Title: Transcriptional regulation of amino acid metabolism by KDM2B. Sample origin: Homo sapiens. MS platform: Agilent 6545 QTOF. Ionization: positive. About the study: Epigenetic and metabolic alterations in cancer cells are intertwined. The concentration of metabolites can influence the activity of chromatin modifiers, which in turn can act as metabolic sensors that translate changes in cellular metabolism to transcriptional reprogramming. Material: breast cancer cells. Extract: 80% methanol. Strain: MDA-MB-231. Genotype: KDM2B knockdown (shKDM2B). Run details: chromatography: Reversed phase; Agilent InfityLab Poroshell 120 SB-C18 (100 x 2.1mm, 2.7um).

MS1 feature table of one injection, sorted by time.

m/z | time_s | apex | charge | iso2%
222.2059 | 641 | 1.4e5 | - | -
353.0471 | 641 | 3.0e5 | 1 | -
201.1482 | 641 | 1.5e5 | - | -
290.1410 | 642 | 2.3e5 | - | -
232.1898 | 642 | 1.4e5 | - | -
197.1280 | 643 | 1.5e5 | - | -
494.2229 | 644 | 2.3e5 | 1 | -
213.1958 | 644 | 6.1e5 | - | -
153.1271 | 645 | 1.7e5 | - | -
205.1332 | 645 | 1.5e5 | - | -
261.2169 | 646 | 1.0e6 | - | -
198.1485 | 646 | 9.0e5 | - | -
666.8800 | 646 | 3.4e5 | 2 | -
230.1745 | 646 | 2.9e5 | - | -
183.1490 | 646 | 4.2e5 | 1 | -
277.1278 | 647 | 2.9e5 | - | -
467.3010 | 647 | 2.2e5 | 2 | -
294.1537 | 647 | 1.9e5 | - | -
319.2406 | 647 | 1.9e5 | 2 | -
322.1850 | 648 | 5.4e5 | 1 | -
334.1848 | 648 | 2.4e5 | - | -
300.6002 | 648 | 2.1e5 | 3 | -
606.3692 | 648 | 1.4e5 | 2 | -
295.2571 | 649 | 4.6e5 | 3 | -
350.2161 | 649 | 4.2e5 | 1 | -
442.3824 | 649 | 2.5e5 | 2 | -
396.8003 | 649 | 3.0e5 | 2 | -
255.1693 | 650 | 2.1e5 | 1 | -
232.0995 | 651 | 2.4e5 | - | -
305.2730 | 652 | 2.8e5 | 3 | -
299.9288 | 653 | 6.9e5 | 3 | -
449.3900 | 653 | 6.4e5 | 2 | -
316.2113 | 653 | 2.0e5 | - | -
457.4058 | 653 | 2.0e5 | 2 | -
147.1375 | 654 | 2.4e5 | - | -
344.2419 | 654 | 1.4e5 | - | -
200.1639 | 655 | 3.0e5 | - | -
185.1531 | 655 | 2.8e5 | - | -
420.3186 | 656 | 3.1e5 | - | -
489.3129 | 656 | 2.4e5 | 2 | -
864.4869 | 656 | 2.3e5 | 2 | -
478.1063 | 656 | 1.4e6 | 1 | 10
297.0894 | 656 | 8.5e5 | 1 | -
501.1832 | 656 | 4.1e5 | - | -
510.0445 | 656 | 3.5e5 | 1 | 30
911.2438 | 656 | 3.5e5 | 1 | 26
509.0354 | 656 | 2.2e5 | - | -
540.0776 | 656 | 1.6e5 | - | -
352.1321 | 657 | 1.1e6 | 1 | 5
472.1199 | 657 | 6.8e5 | 1 | 9
214.1987 | 657 | 2.0e5 | - | -
372.2394 | 657 | 1.6e5 | - | -
340.2220 | 658 | 4.9e5 | 2 | -
357.0867 | 658 | 1.8e5 | - | -
211.1324 | 658 | 1.6e5 | - | -
264.1046 | 658 | 1.1e6 | 1 | 5
528.1794 | 658 | 3.4e5 | 1 | -
246.7041 | 658 | 2.2e5 | 2 | -
404.2637 | 658 | 2.0e5 | 1 | -
251.0732 | 658 | 1.7e5 | - | -
394.3344 | 658 | 1.5e5 | 2 | -
425.1368 | 659 | 4.7e5 | 1 | -
300.5889 | 659 | 2.3e5 | 3 | -
153.0907 | 660 | 1.4e5 | - | -
163.1326 | 661 | 2.0e5 | - | -
409.8327 | 661 | 1.5e5 | 2 | -
374.2952 | 662 | 1.7e5 | 2 | -
365.8057 | 663 | 4.1e5 | 2 | -
117.0910 | 663 | 1.1e6 | - | -
220.1537 | 663 | 3.2e5 | - | -
387.8187 | 663 | 2.3e5 | 1 | -
231.1587 | 663 | 1.7e5 | - | -
663.8605 | 664 | 5.4e5 | - | -
884.4733 | 664 | 4.2e5 | 3 | -
663.6091 | 664 | 3.6e5 | 2 | -
664.3597 | 664 | 2.0e5 | - | -
185.1530 | 665 | 3.1e5 | - | -
299.2317 | 665 | 2.8e5 | - | -
233.1166 | 665 | 2.6e5 | - | -
333.2565 | 666 | 1.0e6 | 2 | -
249.1113 | 666 | 6.9e5 | 1 | -
267.1221 | 666 | 6.6e5 | - | -
202.1797 | 666 | 6.3e5 | - | -
227.1272 | 666 | 3.6e5 | - | -
511.3274 | 666 | 1.6e5 | 2 | -
364.2315 | 666 | 1.5e5 | - | -
425.1367 | 666 | 5.0e5 | 1 | -
326.2482 | 666 | 4.6e5 | 2 | -
145.0491 | 666 | 1.4e5 | - | -
300.2603 | 667 | 2.2e5 | 3 | -
449.8873 | 667 | 2.1e5 | 2 | -
274.2007 | 668 | 6.1e5 | 1 | -
243.1584 | 668 | 3.3e5 | - | -
229.1429 | 668 | 3.2e5 | - | -
246.1692 | 668 | 2.1e5 | - | -
508.2649 | 669 | 1.6e5 | 1 | -
463.2064 | 670 | 2.8e5 | - | -
352.2824 | 671 | 6.1e5 | 2 | -
255.1694 | 671 | 7.8e5 | 1 | -
292.1746 | 671 | 1.7e5 | - | -
204.1228 | 672 | 9.5e5 | 1 | -
113.0598 | 672 | 8.4e5 | - | -
179.1061 | 673 | 1.3e6 | 1 | -
196.1329 | 673 | 5.0e5 | - | -
224.1641 | 673 | 1.9e5 | - | -
416.2651 | 673 | 1.9e5 | 1 | -
232.1537 | 673 | 1.7e5 | - | -
220.1538 | 674 | 1.0e6 | 1 | -
260.1848 | 674 | 5.3e5 | - | -
203.1272 | 674 | 4.0e5 | - | -
217.1427 | 674 | 3.3e5 | - | -
231.1587 | 675 | 7.5e5 | - | -
105.0719 | 675 | 4.5e5 | - | -
248.1852 | 675 | 1.4e5 | - | -
137.0958 | 675 | 2.8e5 | - | -
276.2165 | 675 | 2.1e5 | - | -
235.1685 | 675 | 1.6e5 | - | -
183.1013 | 675 | 1.5e5 | - | -
295.0959 | 676 | 2.2e5 | - | -
316.2112 | 676 | 1.5e5 | - | -
373.2876 | 676 | 1.4e5 | 2 | -
275.2147 | 676 | 1.4e5 | 2 | -
157.1219 | 678 | 2.7e5 | - | -
699.8833 | 678 | 2.3e5 | 2 | -
337.2225 | 679 | 8.4e5 | 1 | -
320.1962 | 679 | 3.3e5 | 1 | -
153.0907 | 679 | 1.5e5 | - | -
365.2539 | 680 | 1.1e6 | 1 | -
114.0913 | 680 | 2.7e5 | - | -
798.8274 | 680 | 1.7e5 | - | -
799.0306 | 680 | 1.5e5 | - | -
276.1795 | 680 | 4.9e5 | 1 | -
744.5863 | 680 | 1.9e5 | - | -
665.4209 | 680 | 1.7e5 | 1 | -
333.2141 | 680 | 1.6e5 | 2 | -
183.1489 | 681 | 6.2e5 | 1 | -
816.4361 | 681 | 2.8e5 | - | -
255.1586 | 681 | 2.3e5 | - | -
910.0511 | 681 | 1.7e5 | - | -
241.1428 | 681 | 1.5e5 | - | -
1019.7895 | 682 | 4.6e5 | 2 | -
816.2355 | 682 | 4.1e5 | 1 | -
352.3010 | 682 | 3.7e5 | 2 | -
816.0328 | 682 | 3.3e5 | 1 | -
1019.5428 | 682 | 2.4e5 | - | -
365.8056 | 682 | 2.2e5 | - | -
818.8440 | 682 | 2.0e5 | - | -
815.8337 | 682 | 1.9e5 | 1 | -
424.8562 | 682 | 1.6e5 | 2 | -
1020.0437 | 683 | 5.9e5 | 1 | -
1020.5404 | 683 | 2.9e5 | - | -
909.9391 | 683 | 2.2e5 | - | -
816.6359 | 683 | 1.8e5 | - | -
909.8279 | 683 | 1.6e5 | 3 | -
185.1643 | 683 | 1.5e5 | - | -
359.2897 | 683 | 9.9e5 | 2 | -
744.7689 | 683 | 3.1e5 | - | -
819.2461 | 683 | 2.6e5 | - | -
416.8401 | 683 | 2.6e5 | 2 | -
373.3061 | 683 | 2.5e5 | 2 | -
235.1433 | 684 | 4.1e5 | - | -
390.2477 | 684 | 2.2e5 | - | -
243.2062 | 685 | 6.5e5 | 1 | -
367.3055 | 685 | 1.5e5 | - | -
714.6406 | 685 | 1.9e5 | - | -
379.2687 | 685 | 1.7e5 | - | -
959.4771 | 685 | 1.4e5 | - | -
206.2111 | 686 | 7.8e5 | - | -
119.1065 | 686 | 4.3e5 | - | -
169.1219 | 686 | 4.1e5 | - | -
846.1650 | 686 | 3.1e5 | - | -
362.7510 | 686 | 2.5e5 | 2 | -
207.1375 | 686 | 2.1e5 | - | -
959.8725 | 686 | 2.1e5 | - | -
744.5860 | 686 | 2.1e5 | - | -
714.7255 | 686 | 2.1e5 | - | -
952.5189 | 686 | 1.5e5 | - | -
960.0757 | 686 | 1.5e5 | - | -
105.0911 | 687 | 1.5e6 | 1 | -
183.1347 | 687 | 6.7e5 | 1 | -
769.2404 | 687 | 5.2e5 | - | -
372.8143 | 687 | 4.9e5 | - | -
351.2123 | 687 | 4.0e5 | 2 | -
394.8264 | 687 | 3.5e5 | 2 | -
345.2739 | 687 | 3.1e5 | 2 | -
705.3051 | 687 | 2.8e5 | - | -
380.8288 | 687 | 2.1e5 | - | -
939.7381 | 687 | 1.8e5 | - | -
381.3031 | 687 | 1.6e5 | 2 | -
163.1113 | 687 | 4.6e5 | 1 | -
769.1496 | 687 | 4.5e5 | - | -
268.2010 | 687 | 2.8e5 | - | -
769.4225 | 687 | 2.6e5 | - | -
705.3896 | 687 | 2.5e5 | - | -
939.8481 | 687 | 2.3e5 | - | -
288.1948 | 687 | 1.9e5 | - | -
237.1478 | 687 | 1.8e5 | - | -
460.2915 | 687 | 1.7e5 | 1 | -
214.0888 | 688 | 1.5e6 | 1 | -
857.4701 | 688 | 2.0e5 | - | -
